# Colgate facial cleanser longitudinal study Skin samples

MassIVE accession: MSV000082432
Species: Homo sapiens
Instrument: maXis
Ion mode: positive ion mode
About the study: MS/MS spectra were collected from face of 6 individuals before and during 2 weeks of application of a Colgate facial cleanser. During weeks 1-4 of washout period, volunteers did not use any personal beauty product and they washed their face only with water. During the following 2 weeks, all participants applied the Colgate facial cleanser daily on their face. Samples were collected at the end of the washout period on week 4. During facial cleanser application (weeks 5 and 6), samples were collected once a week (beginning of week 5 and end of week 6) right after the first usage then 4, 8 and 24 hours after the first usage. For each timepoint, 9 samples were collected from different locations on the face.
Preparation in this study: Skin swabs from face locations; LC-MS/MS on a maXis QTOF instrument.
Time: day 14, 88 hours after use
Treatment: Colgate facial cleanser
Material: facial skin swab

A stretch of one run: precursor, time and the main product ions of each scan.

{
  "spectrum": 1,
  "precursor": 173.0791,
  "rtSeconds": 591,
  "peaks": [[173.0777, 1000], [149.9421, 94]]
}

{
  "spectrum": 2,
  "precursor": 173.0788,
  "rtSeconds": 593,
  "peaks": [[173.0789, 1000], [114.0870, 304]]
}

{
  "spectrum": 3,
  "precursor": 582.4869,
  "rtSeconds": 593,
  "peaks": [[582.4827, 1000], [149.1341, 129], [135.1185, 113], [95.0861, 108], [171.1285, 97], [580.4988, 97], [209.1918, 96], [184.1273, 88], [433.2983, 84], [175.1150, 76], [131.0672, 75], [339.1385, 73], [560.9866, 73], [262.2457, 70], [283.2895, 70], [282.2780, 67], [325.1649, 67], [298.2609, 65], [365.2810, 64], [245.9769, 61], [217.1787, 59], [580.3861, 54], [523.2704, 48], [334.2752, 41], [429.3494, 30], [575.8441, 24]]
}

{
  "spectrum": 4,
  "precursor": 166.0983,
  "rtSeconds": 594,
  "peaks": [[166.0997, 1000], [124.0822, 208], [149.0932, 107], [137.9630, 84]]
}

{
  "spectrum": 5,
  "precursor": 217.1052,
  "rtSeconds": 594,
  "peaks": [[217.1026, 1000], [188.1219, 172], [200.1214, 152]]
}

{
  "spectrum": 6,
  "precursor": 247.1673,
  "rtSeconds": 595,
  "peaks": [[124.0866, 1000], [228.0928, 139], [206.1378, 126], [125.1257, 55]]
}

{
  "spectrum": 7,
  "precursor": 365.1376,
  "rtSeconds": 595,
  "peaks": [[365.1378, 1000], [363.1806, 367], [363.0825, 232], [304.1670, 223], [221.1165, 190], [296.9588, 187], [176.1193, 175], [185.0430, 160], [259.8549, 117], [307.2789, 39]]
}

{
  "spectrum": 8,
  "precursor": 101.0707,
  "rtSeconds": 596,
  "peaks": [[101.0708, 1000], [100.9485, 142]]
}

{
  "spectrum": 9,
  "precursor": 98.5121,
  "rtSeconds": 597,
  "peaks": [[87.0035, 1000], [90.9466, 800], [77.9972, 578], [96.0042, 320], [95.9546, 186], [88.0064, 182], [87.0415, 69], [96.0883, 69]]
}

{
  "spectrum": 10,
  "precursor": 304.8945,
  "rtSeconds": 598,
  "peaks": [[282.8826, 1000], [280.8899, 244], [246.8596, 231], [224.8985, 123], [298.8753, 123], [254.8878, 112], [258.8818, 100], [281.8701, 96], [283.8754, 94], [276.9106, 88], [172.8586, 87], [236.8917, 77], [221.8768, 76], [198.9062, 74], [141.9604, 72], [184.8673, 72], [255.8827, 72], [207.8917, 67], [249.9081, 65], [290.8832, 65], [226.8941, 62], [234.8943, 61], [116.8766, 57], [243.8944, 57], [202.8687, 56], [170.8665, 55], [217.9175, 53], [145.8587, 52]]
}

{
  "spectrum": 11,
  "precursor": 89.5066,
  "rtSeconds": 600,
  "peaks": [[87.0045, 1000], [77.9999, 118]]
}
